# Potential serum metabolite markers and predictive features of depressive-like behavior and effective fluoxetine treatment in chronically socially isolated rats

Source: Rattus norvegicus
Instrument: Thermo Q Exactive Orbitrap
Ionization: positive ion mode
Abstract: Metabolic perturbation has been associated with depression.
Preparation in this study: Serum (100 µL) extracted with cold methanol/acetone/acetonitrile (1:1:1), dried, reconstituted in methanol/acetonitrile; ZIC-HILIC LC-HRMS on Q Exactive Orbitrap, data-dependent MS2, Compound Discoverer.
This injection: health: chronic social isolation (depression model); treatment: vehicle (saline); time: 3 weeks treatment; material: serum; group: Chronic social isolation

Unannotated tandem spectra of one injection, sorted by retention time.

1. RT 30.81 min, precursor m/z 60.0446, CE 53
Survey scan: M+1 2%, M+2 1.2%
Peak m/z: 52.9637,60.0449
I(rel): 1,100

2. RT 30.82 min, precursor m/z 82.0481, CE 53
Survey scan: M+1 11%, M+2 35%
Peak m/z: 71.9273
I(rel): 100

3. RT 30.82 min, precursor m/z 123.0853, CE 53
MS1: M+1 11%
Peak m/z: 68.0578,77.0564,80.0498,91.9510,95.0682,96.0748,123.0860
I(rel): 10,10,18,10,11,19,100

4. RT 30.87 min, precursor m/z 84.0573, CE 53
Peak m/z: 56.0499,60.7001,62.2818,67.0154,81.7653
I(rel): 100,72,75,71,78

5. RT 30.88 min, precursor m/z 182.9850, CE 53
Peak m/z: 57.3364,57.5090,59.9308,67.6781,72.9374,74.4885,77.6099,78.7675,104.2076,110.5011,121.0470
I(rel): 51,64,100,51,94,49,49,51,62,54,58

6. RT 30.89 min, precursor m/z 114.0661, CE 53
Peak m/z: 60.0451,74.0900,74.6889
I(rel): 100,84,96

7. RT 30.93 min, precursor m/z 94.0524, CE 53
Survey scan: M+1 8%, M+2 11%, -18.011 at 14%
Peak m/z: 52.3653,52.3676,54.0344,65.2209,70.7759,74.3829,78.0006
I(rel): 77,67,99,72,100,83,70

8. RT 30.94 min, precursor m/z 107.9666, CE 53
Peak m/z: 50.0146,54.1767,64.0380,72.7220,94.3538
I(rel): 82,98,96,95,100

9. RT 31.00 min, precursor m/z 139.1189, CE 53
Peak m/z: 52.8411,56.7770,58.1785,61.2483,94.9181,105.5518,110.1600
I(rel): 58,64,57,73,64,83,100

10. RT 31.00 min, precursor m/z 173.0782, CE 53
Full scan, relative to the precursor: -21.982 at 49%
Peak m/z: 86.0967,88.0393,91.9511,95.0105,100.1105
I(rel): 100,46,47,43,41

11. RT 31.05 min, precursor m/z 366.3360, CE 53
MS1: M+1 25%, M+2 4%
Peak m/z: 52.7906,100.9109,240.8975,246.3953,272.3639,366.3408
I(rel): 60,77,86,73,80,100

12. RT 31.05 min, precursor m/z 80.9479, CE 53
Peak m/z: 53.3844,53.9979,54.0344,55.1881,55.7831,64.6822,74.8268
I(rel): 5,17,100,6,5,5,5

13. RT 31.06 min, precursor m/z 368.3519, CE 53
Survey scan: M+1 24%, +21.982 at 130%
Peak m/z: 50.0626,53.2541,91.9509,143.5482,147.3499,272.9932
I(rel): 39,35,100,48,48,48

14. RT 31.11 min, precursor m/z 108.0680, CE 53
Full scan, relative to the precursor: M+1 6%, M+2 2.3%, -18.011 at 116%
Peak m/z: 57.0760,64.6108,79.8822,83.7492,88.6738
I(rel): 77,88,100,81,84

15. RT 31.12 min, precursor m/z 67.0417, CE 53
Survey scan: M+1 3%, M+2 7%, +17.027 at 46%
Peak m/z: 55.5337,63.6106
I(rel): 95,100

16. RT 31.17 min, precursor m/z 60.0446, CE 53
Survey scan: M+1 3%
Peak m/z: 55.2934,60.0449
I(rel): 1,100

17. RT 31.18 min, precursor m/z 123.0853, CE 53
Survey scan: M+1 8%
Peak m/z: 68.0577,80.0498,95.0688,123.0862
I(rel): 10,20,13,100

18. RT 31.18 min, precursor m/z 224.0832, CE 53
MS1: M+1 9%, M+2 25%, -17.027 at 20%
Peak m/z: 56.9427,72.9373,90.9482,113.9641,125.0158,131.9748,154.9894,159.9700,180.1929
I(rel): 100,91,24,41,26,30,11,24,12

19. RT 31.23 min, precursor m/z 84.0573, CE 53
Peak m/z: 56.0500,56.2594,72.6299,73.5917
I(rel): 100,69,78,79

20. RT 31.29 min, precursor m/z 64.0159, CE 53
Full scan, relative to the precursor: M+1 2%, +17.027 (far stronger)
Peak m/z: 57.0160,64.0185
I(rel): 74,100

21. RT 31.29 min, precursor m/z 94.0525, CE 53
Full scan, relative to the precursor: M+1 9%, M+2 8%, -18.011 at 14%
Peak m/z: 51.8464
I(rel): 100

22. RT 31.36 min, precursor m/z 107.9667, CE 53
Peak m/z: 57.5206,68.4567,72.7259,74.5645,85.4698
I(rel): 90,92,100,89,89

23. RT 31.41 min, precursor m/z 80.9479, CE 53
Peak m/z: 53.9980,54.0344,55.0419
I(rel): 17,100,5

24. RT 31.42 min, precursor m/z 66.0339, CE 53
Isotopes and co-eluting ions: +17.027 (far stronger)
Peak m/z: 51.7358,53.5681,66.0342
I(rel): 9,10,100

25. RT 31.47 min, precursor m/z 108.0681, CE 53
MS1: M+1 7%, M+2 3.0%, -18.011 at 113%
Peak m/z: 59.6892,67.8966,73.9528,79.2933,83.2420,95.8230,96.4472,102.3138
I(rel): 94,88,87,98,91,100,99,94

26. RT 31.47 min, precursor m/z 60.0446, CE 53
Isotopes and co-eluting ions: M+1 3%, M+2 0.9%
Peak m/z: 52.8863
I(rel): 100

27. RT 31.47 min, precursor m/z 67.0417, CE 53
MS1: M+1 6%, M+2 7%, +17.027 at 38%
Peak m/z: 54.8954,61.3847
I(rel): 100,98

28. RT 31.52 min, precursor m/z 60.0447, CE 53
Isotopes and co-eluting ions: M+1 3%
Peak m/z: 53.5365,60.0449
I(rel): 2,100

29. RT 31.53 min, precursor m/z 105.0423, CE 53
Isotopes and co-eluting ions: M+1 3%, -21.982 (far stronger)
Peak m/z: 61.0177,67.0757,95.0405
I(rel): 79,78,100

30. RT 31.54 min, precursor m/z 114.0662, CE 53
Peak m/z: 52.2066
I(rel): 100

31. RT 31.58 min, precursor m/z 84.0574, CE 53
Peak m/z: 50.9693,56.0500
I(rel): 35,100

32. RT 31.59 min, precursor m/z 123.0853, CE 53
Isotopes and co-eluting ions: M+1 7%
Peak m/z: 80.0497,91.9527,95.0689,123.0860
I(rel): 15,12,15,100

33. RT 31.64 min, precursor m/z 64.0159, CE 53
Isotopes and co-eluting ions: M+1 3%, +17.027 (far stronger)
Peak m/z: 52.9614,54.2797,62.2385
I(rel): 100,98,97

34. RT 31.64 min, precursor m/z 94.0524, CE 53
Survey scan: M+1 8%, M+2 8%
Peak m/z: 51.7648,54.0343,63.6171,83.1015
I(rel): 70,100,91,95

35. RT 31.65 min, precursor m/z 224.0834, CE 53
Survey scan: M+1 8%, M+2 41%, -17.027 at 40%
Peak m/z: 55.9348,56.9427,72.9374,90.9479,113.9642,125.0157,131.9748,141.9584,159.9700
I(rel): 16,100,94,17,72,23,31,15,18

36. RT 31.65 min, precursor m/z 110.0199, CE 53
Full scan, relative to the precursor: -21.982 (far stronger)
Peak m/z: 54.5159,70.7186,91.9496
I(rel): 42,48,100

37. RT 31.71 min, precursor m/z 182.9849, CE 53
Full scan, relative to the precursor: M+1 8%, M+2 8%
Peak m/z: 57.6152,61.9424,82.0327,111.1822,113.3120,167.7916
I(rel): 81,78,90,92,92,100

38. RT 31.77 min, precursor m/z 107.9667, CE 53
Peak m/z: 52.1580,54.5729,58.4655,79.3557,91.9523,96.1068,98.6593
I(rel): 48,42,47,54,100,57,60

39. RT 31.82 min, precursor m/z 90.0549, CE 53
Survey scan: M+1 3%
Peak m/z: 72.0811
I(rel): 100

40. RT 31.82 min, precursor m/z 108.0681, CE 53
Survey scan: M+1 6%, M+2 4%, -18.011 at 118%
Peak m/z: 52.7045
I(rel): 100

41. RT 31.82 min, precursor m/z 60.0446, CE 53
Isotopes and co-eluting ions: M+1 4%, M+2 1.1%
Peak m/z: 56.5338,56.5816,58.2486
I(rel): 100,88,92

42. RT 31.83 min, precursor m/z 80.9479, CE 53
Peak m/z: 53.9979,54.0344,55.2349,57.4126,70.4563
I(rel): 12,100,4,4,5

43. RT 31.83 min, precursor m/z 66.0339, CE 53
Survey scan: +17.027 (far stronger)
Peak m/z: 51.6126,52.1852,52.6004,66.0342
I(rel): 10,8,9,100

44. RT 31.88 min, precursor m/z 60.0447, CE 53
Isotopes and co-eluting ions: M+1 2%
Peak m/z: 51.2271,55.2182,55.6132,55.6902,60.0449
I(rel): 1,1,1,1,100

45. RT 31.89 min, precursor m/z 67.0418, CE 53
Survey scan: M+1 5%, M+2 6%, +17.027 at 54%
Peak m/z: 50.0035,56.0738,58.2785,64.6139
I(rel): 84,87,86,100

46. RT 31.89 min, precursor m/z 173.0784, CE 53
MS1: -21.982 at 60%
Peak m/z: 76.5381,86.0966,91.5938,101.2857,108.0365,118.3077
I(rel): 56,100,56,53,64,50

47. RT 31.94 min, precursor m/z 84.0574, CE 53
Peak m/z: 53.6720,56.0499
I(rel): 38,100

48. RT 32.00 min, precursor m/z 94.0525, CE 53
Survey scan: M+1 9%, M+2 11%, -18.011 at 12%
Peak m/z: 59.6540,64.9437,69.1870,76.4046,78.8310
I(rel): 73,89,93,85,100

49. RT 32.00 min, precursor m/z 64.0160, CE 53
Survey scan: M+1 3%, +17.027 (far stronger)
Peak m/z: 51.7655,52.2717,58.4277
I(rel): 100,93,89

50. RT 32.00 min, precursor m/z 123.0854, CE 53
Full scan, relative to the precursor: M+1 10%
Peak m/z: 71.0900,80.0497,91.9493,97.8841,123.0859
I(rel): 9,16,14,10,100

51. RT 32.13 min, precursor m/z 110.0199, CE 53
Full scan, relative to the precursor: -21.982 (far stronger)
Peak m/z: 62.0017,63.8312,68.5537,69.4795,70.2191,71.0137,90.1055
I(rel): 78,82,98,85,79,85,100
